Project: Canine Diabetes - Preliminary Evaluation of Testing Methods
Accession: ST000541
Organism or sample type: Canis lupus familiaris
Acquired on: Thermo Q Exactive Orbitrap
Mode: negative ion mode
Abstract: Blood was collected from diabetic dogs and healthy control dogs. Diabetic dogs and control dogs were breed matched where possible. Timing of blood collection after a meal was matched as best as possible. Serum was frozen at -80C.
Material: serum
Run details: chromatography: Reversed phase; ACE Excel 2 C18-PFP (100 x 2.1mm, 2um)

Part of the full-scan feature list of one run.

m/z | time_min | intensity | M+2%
409.1901 | 10.15 | 8.8e4 | -
453.1768 | 10.17 | 1.1e5 | -
120.0568 | 10.17 | 1.1e5 | -
163.1128 | 10.17 | 1.0e5 | -
140.0468 | 10.17 | 7.4e4 | -
369.2397 | 10.18 | 7.6e4 | -
239.0019 | 10.20 | 1.0e5 | -
386.1641 | 10.21 | 8.3e4 | -
409.2229 | 10.22 | 1.5e5 | -
98.0245 | 10.22 | 8.7e4 | -
272.1500 | 10.23 | 7.6e4 | -
347.1532 | 10.23 | 3.3e5 | 4
347.2436 | 10.23 | 1.9e5 | -
494.2583 | 10.23 | 1.4e5 | -
242.9433 | 10.24 | 5.0e5 | -
159.1026 | 10.24 | 4.4e5 | -
213.1132 | 10.26 | 2.2e5 | -
138.0197 | 10.27 | 3.2e5 | -
232.9146 | 10.28 | 8.2e4 | -
319.1299 | 10.29 | 1.6e5 | -
244.9947 | 10.29 | 1.0e5 | 13
304.9139 | 10.30 | 1.0e5 | -
271.1550 | 10.31 | 9.6e4 | -
178.9489 | 10.32 | 1.0e5 | -
345.2282 | 10.32 | 7.1e4 | -
225.1131 | 10.33 | 2.8e5 | -
405.2047 | 10.33 | 7.6e4 | 108
437.2157 | 10.33 | 1.7e5 | -
331.2489 | 10.33 | 7.8e4 | -
496.2738 | 10.35 | 7.8e4 | -
375.1670 | 10.38 | 1.5e5 | -
449.2759 | 10.38 | 1.2e5 | -
448.3069 | 10.41 | 5.4e5 | 6
225.1132 | 10.41 | 1.4e5 | -
211.0975 | 10.41 | 1.2e5 | -
373.1687 | 10.41 | 2.3e5 | -
498.2896 | 10.41 | 1.0e5 | -
215.1287 | 10.43 | 6.3e5 | -
237.1108 | 10.43 | 7.3e4 | -
248.1291 | 10.44 | 3.0e5 | -
449.2757 | 10.47 | 5.9e5 | 4
439.2467 | 10.47 | 1.9e5 | 34
310.9309 | 10.47 | 1.1e5 | -
429.2129 | 10.47 | 1.0e5 | -
205.0618 | 10.47 | 1.5e5 | -
180.9730 | 10.48 | 3.6e5 | -
253.1080 | 10.48 | 4.2e5 | -
151.0400 | 10.49 | 2.8e5 | -
227.1289 | 10.49 | 1.2e5 | -
301.0719 | 10.51 | 9.5e4 | -
329.2332 | 10.52 | 3.7e5 | 3
287.1399 | 10.53 | 1.7e5 | -
181.0870 | 10.54 | 4.0e5 | -
254.9790 | 10.54 | 1.4e5 | -
197.9631 | 10.54 | 8.6e4 | -
310.1636 | 10.54 | 2.0e5 | -
248.9603 | 10.54 | 1.7e5 | -
173.1182 | 10.54 | 1.3e5 | -
170.9442 | 10.55 | 7.4e4 | -
168.0302 | 10.55 | 6.0e5 | -
367.1396 | 10.56 | 1.6e5 | -
225.1132 | 10.56 | 9.0e4 | -
391.1894 | 10.57 | 1.2e5 | -
257.1758 | 10.57 | 9.1e4 | -
449.2757 | 10.58 | 6.0e5 | 5
210.0408 | 10.58 | 8.1e4 | -
439.2468 | 10.59 | 2.0e5 | 36
180.8996 | 10.60 | 1.2e5 | -
227.1288 | 10.61 | 1.5e5 | -
169.0870 | 10.63 | 1.2e5 | -
566.2770 | 10.65 | 7.8e4 | -
209.1182 | 10.65 | 1.1e5 | -
236.1291 | 10.65 | 9.7e4 | -
257.1123 | 10.66 | 9.2e4 | -
254.0934 | 10.67 | 6.3e5 | -
115.0400 | 10.69 | 3.0e5 | -
177.0919 | 10.69 | 9.5e4 | -
361.1267 | 10.70 | 1.1e5 | -
373.1687 | 10.70 | 1.8e5 | -
119.9470 | 10.72 | 1.3e5 | -
227.1288 | 10.73 | 1.6e5 | -
369.1553 | 10.73 | 1.1e5 | -
225.1495 | 10.74 | 1.2e5 | -
369.2280 | 10.76 | 5.0e5 | 4
129.9758 | 10.76 | 1.6e5 | -
88.0036 | 10.77 | 7.8e4 | -
197.0818 | 10.78 | 3.9e5 | -
566.2767 | 10.79 | 3.3e5 | 11
556.3251 | 10.81 | 1.5e5 | -
146.9661 | 10.83 | 1.1e5 | -
169.0870 | 10.83 | 8.4e4 | -
265.0174 | 10.85 | 1.3e5 | -
259.0643 | 10.86 | 5.1e5 | 5
265.1077 | 10.86 | 1.1e5 | -
333.1454 | 10.87 | 1.5e5 | -
356.0127 | 10.87 | 1.0e5 | -
266.1164 | 10.87 | 2.0e5 | -
157.0640 | 10.87 | 1.9e5 | -
229.1443 | 10.87 | 1.1e5 | -
229.0620 | 10.87 | 7.6e4 | -
155.8615 | 10.87 | 7.5e4 | -
461.2869 | 10.87 | 5.7e5 | 5
360.0976 | 10.87 | 5.6e5 | -
366.1143 | 10.87 | 5.5e5 | -
276.1449 | 10.87 | 4.2e5 | -
315.1174 | 10.87 | 3.6e5 | -
290.0951 | 10.87 | 2.2e5 | -
326.1275 | 10.87 | 1.9e5 | -
376.0695 | 10.87 | 1.6e5 | 30
84.0811 | 10.87 | 1.5e5 | -
303.1346 | 10.87 | 1.5e5 | -
428.0850 | 10.87 | 1.5e5 | -
551.2562 | 10.87 | 1.4e5 | -
156.2698 | 10.87 | 1.1e5 | -
545.2388 | 10.87 | 1.1e5 | -
328.1159 | 10.87 | 1.1e5 | -
314.1838 | 10.87 | 9.0e4 | -
434.1019 | 10.87 | 7.7e4 | -
356.0861 | 10.87 | 7.3e4 | -
92.0250 | 10.88 | 1.6e5 | -
170.8709 | 10.89 | 1.0e5 | -
369.1553 | 10.89 | 1.6e5 | -
397.1665 | 10.89 | 9.2e4 | -
187.1339 | 10.90 | 1.7e5 | -
146.9386 | 10.91 | 4.9e5 | -
119.9470 | 10.92 | 1.5e5 | -
197.9631 | 10.92 | 1.0e5 | -
289.1057 | 10.92 | 4.2e5 | -
309.1707 | 10.92 | 8.5e4 | -
351.0761 | 10.92 | 7.6e4 | -
170.9442 | 10.92 | 7.2e4 | -
397.2205 | 10.94 | 3.7e5 | 4
365.2098 | 10.94 | 1.7e5 | 36
546.2968 | 10.94 | 7.6e4 | 36
166.0873 | 10.94 | 7.3e4 | -
102.9566 | 10.97 | 4.8e5 | -
104.9537 | 10.98 | 1.9e5 | -
229.1443 | 10.98 | 3.4e5 | -
129.9758 | 11.00 | 2.0e5 | -
624.3131 | 11.00 | 9.2e4 | -
241.1444 | 11.01 | 1.2e5 | -
183.0046 | 11.02 | 1.1e5 | -
449.2757 | 11.06 | 3.6e5 | -
397.2205 | 11.06 | 4.0e5 | 3
365.2099 | 11.06 | 1.9e5 | 31
439.2468 | 11.07 | 1.3e5 | 32
450.2791 | 11.08 | 9.1e4 | -
258.9157 | 11.08 | 8.7e4 | -
179.0713 | 11.11 | 1.6e5 | -
180.0795 | 11.11 | 9.9e4 | -
239.1288 | 11.12 | 9.1e4 | -
307.1299 | 11.14 | 2.7e5 | -
190.0509 | 11.14 | 1.1e5 | -
475.2677 | 11.15 | 4.4e5 | 6
443.2571 | 11.15 | 2.5e5 | 36
92.0250 | 11.15 | 1.8e5 | -
537.2381 | 11.15 | 7.9e4 | -
465.2386 | 11.15 | 7.5e4 | 32
239.0596 | 11.15 | 2.1e5 | -
373.1683 | 11.15 | 9.0e4 | -
232.9853 | 11.16 | 7.9e4 | -
288.1452 | 11.18 | 3.7e5 | 3
214.0721 | 11.18 | 1.9e5 | -
401.0877 | 11.19 | 9.0e4 | -
88.9877 | 11.20 | 1.8e5 | -
185.1182 | 11.21 | 1.5e5 | -
237.0743 | 11.21 | 1.2e5 | -
125.0972 | 11.21 | 8.0e4 | -
243.1024 | 11.22 | 2.3e5 | -
567.3174 | 11.24 | 9.1e4 | -
377.2001 | 11.26 | 8.5e4 | -
339.1810 | 11.26 | 7.1e4 | -
227.1288 | 11.28 | 3.2e5 | -
251.1287 | 11.28 | 1.3e5 | -
288.1452 | 11.29 | 3.3e5 | -
214.0721 | 11.29 | 2.4e5 | -
171.0664 | 11.30 | 1.5e5 | -
290.1973 | 11.31 | 1.4e5 | -
253.1445 | 11.31 | 1.5e5 | -
187.1339 | 11.31 | 1.4e5 | -
189.9315 | 11.33 | 9.3e4 | -
188.9515 | 11.33 | 9.0e4 | 68
534.3199 | 11.37 | 8.0e4 | -
146.9660 | 11.38 | 1.3e5 | -
245.1182 | 11.40 | 1.2e5 | -
349.1021 | 11.40 | 2.0e5 | -
462.0696 | 11.40 | 9.9e4 | -
400.0987 | 11.41 | 3.9e5 | -
179.0561 | 11.41 | 1.2e5 | -
221.0821 | 11.41 | 3.4e5 | -
619.2246 | 11.41 | 1.6e5 | -
360.1112 | 11.41 | 1.4e5 | -
163.0628 | 11.41 | 1.2e5 | -
107.0442 | 11.41 | 9.2e4 | -
394.0819 | 11.42 | 5.4e5 | -
310.1294 | 11.42 | 2.8e5 | -
410.0535 | 11.42 | 1.6e5 | -
613.2074 | 11.42 | 1.3e5 | -
300.1006 | 11.42 | 6.0e5 | 35
91.0547 | 11.42 | 5.2e5 | -
